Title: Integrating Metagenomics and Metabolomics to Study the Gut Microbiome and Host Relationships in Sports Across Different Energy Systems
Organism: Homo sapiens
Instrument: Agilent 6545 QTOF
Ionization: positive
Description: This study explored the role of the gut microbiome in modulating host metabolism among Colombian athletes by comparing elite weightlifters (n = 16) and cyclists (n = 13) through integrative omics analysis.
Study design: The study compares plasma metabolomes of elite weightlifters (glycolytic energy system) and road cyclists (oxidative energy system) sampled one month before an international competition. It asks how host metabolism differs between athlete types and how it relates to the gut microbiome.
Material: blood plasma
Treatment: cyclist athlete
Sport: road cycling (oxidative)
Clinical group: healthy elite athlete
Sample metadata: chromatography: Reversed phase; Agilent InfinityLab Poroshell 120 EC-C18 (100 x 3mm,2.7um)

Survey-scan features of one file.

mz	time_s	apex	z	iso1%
520.333	260	7.0e3	1	22
112.099	260	1.3e3	-	-
87.924	263	1.6e3	-	-
135.044	265	4.8e3	-	-
260.187	268	4.7e3	-	-
67.998	272	1.3e3	-	-
93.984	273	2.0e3	-	-
122.054	273	1.3e3	-	-
160.076	276	2.4e3	-	-
118.065	277	2.6e3	-	-
608.386	279	5.3e3	-	-
566.428	280	6.1e3	1	40
102.091	280	1.7e3	-	-
99.958	280	1.2e3	-	-
120.081	281	1.8e3	-	-
179.070	283	1.9e3	-	-
504.301	285	3.1e3	-	-
430.243	286	1.2e3	-	-
132.081	287	1.5e3	-	-
151.025	288	1.4e3	-	-
149.045	288	1.3e3	-	-
122.055	288	1.2e3	-	-
88.952	289	1.3e3	-	-
67.998	290	1.3e3	-	-
102.947	292	1.3e3	-	-
400.217	293	1.4e3	-	-
121.072	293	1.3e3	-	-
548.328	296	3.7e3	-	-
353.267	297	1.4e3	-	-
103.054	299	1.8e3	-	-
679.513	300	8.6e3	1	34
114.092	300	2.7e3	-	-
93.984	304	2.1e3	-	-
592.354	306	5.2e3	-	-
97.007	306	1.7e3	-	-
444.243	307	1.5e3	-	-
118.097	307	1.5e3	-	-
102.013	312	1.2e3	-	-
114.092	314	1.3e3	-	-
636.381	315	4.7e3	-	-
396.803	315	3.1e3	-	-
103.055	316	2.1e3	-	-
176.071	317	1.2e3	-	-
488.269	320	4.1e3	-	-
601.266	323	4.2e3	1	54
680.408	323	2.4e3	-	-
112.100	323	1.5e3	-	-
99.959	325	1.3e3	-	-
453.344	326	1.3e3	-	-
163.076	327	1.4e3	-	-
532.297	331	6.0e3	1	22
300.146	332	4.7e3	-	-
285.124	332	4.3e3	-	-
299.140	332	4.1e3	-	-
286.131	332	2.3e3	-	-
102.091	334	1.6e3	-	-
286.202	335	3.6e3	-	-
97.953	335	1.6e3	-	-
121.072	336	1.4e3	-	-
87.925	337	1.5e3	-	-
119.089	340	1.3e3	-	-
576.323	341	5.0e3	1	39
149.023	341	1.5e3	-	-
73.938	341	1.5e3	-	-
75.974	344	1.3e3	-	-
303.196	345	2.4e3	-	-
118.943	349	1.3e3	-	-
620.349	350	6.7e3	1	25
102.013	354	1.3e3	-	-
308.186	356	2.8e3	-	-
102.947	356	1.2e3	-	-
664.375	358	5.1e3	-	-
310.201	358	3.5e3	1	26
117.935	359	1.7e3	-	-
416.353	361	4.7e3	-	-
464.192	361	2.3e3	-	-
708.400	365	1.7e3	-	-
99.958	367	1.8e3	-	-
103.055	373	1.9e3	-	-
255.211	373	2.3e3	-	-
327.196	378	3.6e3	-	-
128.062	378	1.2e3	-	-
121.064	379	3.4e3	-	-
118.098	379	1.3e3	-	-
255.211	380	2.6e3	-	-
229.144	380	1.9e3	-	-
99.967	381	1.3e3	-	-
361.201	382	7.0e3	-	-
112.100	385	1.4e3	-	-
77.941	386	1.6e3	-	-
332.244	387	3.6e3	-	-
121.072	387	1.3e3	-	-
85.945	391	2.2e3	-	-
195.121	391	1.3e3	-	-
117.935	393	1.7e3	-	-
109.101	394	1.6e3	-	-
99.958	395	1.4e3	-	-
197.080	397	1.5e3	-	-
221.190	399	3.1e3	1	27
132.066	402	1.5e3	-	-
